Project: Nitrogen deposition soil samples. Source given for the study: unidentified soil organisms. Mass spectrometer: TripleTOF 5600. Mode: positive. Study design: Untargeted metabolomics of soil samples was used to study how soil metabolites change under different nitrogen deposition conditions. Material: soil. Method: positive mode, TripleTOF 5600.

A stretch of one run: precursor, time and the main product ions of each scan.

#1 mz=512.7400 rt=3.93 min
m/z (Th)|height
512.737|100
376.660|44
434.190|29
294.093|17
504.241|17
113.071|12
251.126|12
250.087|12
504.217|11
70.065|8
367.660|7
152.110|6
137.060|3

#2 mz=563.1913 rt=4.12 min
m/z (Th)|height
205.050|100
337.111|79
137.061|57
277.080|54
439.111|45
177.054|36
457.190|34
155.079|27
527.347|25
457.110|23
337.091|20
149.062|20
167.071|14
222.147|8
99.049|5

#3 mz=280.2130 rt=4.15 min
m/z (Th)|height
150.027|100
149.023|96
46.068|35
121.033|6
122.036|6
84.959|6
45.038|5
57.072|5
94.039|4
93.033|4
171.121|3
66.042|3
65.041|3
130.885|3
129.014|3
121.024|3
116.929|3
74.036|3

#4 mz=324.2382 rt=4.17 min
m/z (Th)|height
46.068|100
173.083|45
149.023|22
84.956|13
59.053|4

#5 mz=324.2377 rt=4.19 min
m/z (Th)|height
46.068|100
149.024|72
261.184|27
289.179|23
87.047|20
101.949|8
114.983|6
157.101|3
93.075|3
91.058|3

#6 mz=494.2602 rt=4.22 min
m/z (Th)|height
46.069|100
277.134|82
69.036|14

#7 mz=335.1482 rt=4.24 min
m/z (Th)|height
335.144|100
84.960|8
140.916|6
214.919|6
91.055|5
79.057|5

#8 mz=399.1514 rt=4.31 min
m/z (Th)|height
321.111|100
289.083|67
299.108|49
137.060|40
261.094|37
307.104|36
263.070|34
295.117|29
275.073|26
307.091|25
213.074|25
247.079|24
229.064|23
279.097|22
306.089|20
209.085|19
278.094|17
274.058|16

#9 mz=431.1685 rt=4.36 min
m/z (Th)|height
307.098|100
193.086|97
161.058|74
339.126|47
163.077|40
321.110|35
137.059|29
215.066|27
162.072|27
289.090|24
215.075|22
133.064|21
102.048|21
275.072|19
131.051|17
179.070|16
105.072|14
183.051|13

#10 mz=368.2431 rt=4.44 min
m/z (Th)|height
101.062|100
350.227|22
99.047|16
43.021|15
150.075|14
290.097|13
91.057|11
110.976|8
46.068|8
304.165|7
55.018|6
166.057|5
83.049|4
79.055|3

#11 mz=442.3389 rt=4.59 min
m/z (Th)|height
117.089|100
425.322|86
229.136|51
59.051|51
175.136|35
425.301|27
291.213|19
424.200|8
101.095|4

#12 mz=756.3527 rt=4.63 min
m/z (Th)|height
712.353|100
756.359|56
653.274|21
653.304|16
323.123|16
425.206|8
425.218|6
291.103|4
127.031|2

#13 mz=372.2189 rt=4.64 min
m/z (Th)|height
372.222|100
206.079|76
268.004|55
327.199|27
356.077|23
356.064|21
73.048|20
355.106|19
251.971|12
133.086|11
74.048|9
45.019|8
327.214|4
163.064|3
89.060|2

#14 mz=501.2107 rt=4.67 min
m/z (Th)|height
245.084|100
167.070|54
399.141|47
307.100|43
335.089|35
367.127|29
339.117|26
179.067|20
121.101|19
181.050|19
249.095|17
233.079|15
281.075|14
321.111|12
245.113|10
223.066|10
210.133|9
107.049|9

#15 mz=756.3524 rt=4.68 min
m/z (Th)|height
712.362|100
756.349|64
653.293|35
653.318|15
323.135|7
291.113|5
323.121|5
110.068|4
697.259|3
178.146|2
712.289|2
584.337|2

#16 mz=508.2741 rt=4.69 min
m/z (Th)|height
508.268|100
377.177|43
46.069|35
291.144|21
155.069|14
69.035|8
183.119|6
377.187|6
463.212|5
259.125|5
173.078|4
455.266|3

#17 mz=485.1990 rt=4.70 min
m/z (Th)|height
485.193|100
295.117|11
381.152|11
299.107|10
299.122|5
213.067|3
209.087|3
259.002|3
195.067|2
385.171|2
385.145|2

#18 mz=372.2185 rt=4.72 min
m/z (Th)|height
206.079|100
250.966|95
73.050|89
191.057|83
268.001|81
266.017|65
251.966|63
206.097|43
356.070|38
327.078|36
197.057|28
74.050|26
266.993|16
56.970|15
89.060|9

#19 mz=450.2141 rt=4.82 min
m/z (Th)|height
281.084|100
313.103|33
189.057|20
253.086|12
210.067|7
415.249|6
281.111|5
95.049|4
151.032|4
147.046|4
331.120|3
162.068|2
133.063|2

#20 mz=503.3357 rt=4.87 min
m/z (Th)|height
151.077|100
485.339|90
375.187|79
159.114|51
121.099|45
145.101|24

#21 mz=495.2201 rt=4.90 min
m/z (Th)|height
495.223|100
322.146|26
164.110|25
483.191|21
462.155|21
434.212|20
429.674|20
86.098|9
121.069|5
83.063|4

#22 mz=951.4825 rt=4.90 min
m/z (Th)|height
933.471|100
735.372|52
735.338|19
933.420|12
434.199|12
717.366|12
322.134|10
717.404|9
915.441|8
604.291|7
434.219|7
413.185|6
717.391|6
735.407|4
622.315|4
611.307|4
243.105|3
521.241|3

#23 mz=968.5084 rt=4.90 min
m/z (Th)|height
933.472|100
735.349|49
735.391|32
933.425|22
717.336|19
434.200|12
717.363|10
434.227|7
915.459|6
717.384|6
933.552|4
369.181|3
322.143|3
395.176|3
330.135|2
916.474|1
785.386|1
604.265|1

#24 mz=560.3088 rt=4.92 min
m/z (Th)|height
317.183|100
100.113|70
347.158|45
487.204|28
444.264|27
318.203|23
299.136|22
346.183|18
297.122|17
120.080|14
100.075|13
346.172|12
461.246|7
444.282|7
266.183|5
157.099|4

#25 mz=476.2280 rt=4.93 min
m/z (Th)|height
307.090|100
339.118|49
137.059|40
307.107|40
321.107|34
179.067|33
441.191|32
289.100|26
161.057|24
183.043|21
188.144|10
441.178|8
215.070|6
146.036|5

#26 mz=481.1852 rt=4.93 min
m/z (Th)|height
481.183|100
312.098|38
202.221|9
344.110|9
137.065|2

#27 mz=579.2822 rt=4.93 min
m/z (Th)|height
579.285|100
301.138|40
100.114|11
456.195|6
120.078|3
285.085|2
193.090|2

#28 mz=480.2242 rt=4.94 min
m/z (Th)|height
311.091|100
343.120|70
202.223|29
179.076|9
93.034|6
181.044|6
155.064|4
162.071|3
161.062|3

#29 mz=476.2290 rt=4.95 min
m/z (Th)|height
307.101|100
179.071|62
441.183|45
147.047|39
307.115|31
215.082|24
339.118|23
137.060|21
357.138|20
119.051|20
205.092|15
91.058|10
194.094|10
307.079|9
441.223|8
339.135|7
321.106|6
215.069|5

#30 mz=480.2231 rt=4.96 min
m/z (Th)|height
311.089|100
343.120|50
202.216|13
162.070|12
179.071|11
271.052|11
119.053|6
120.062|2
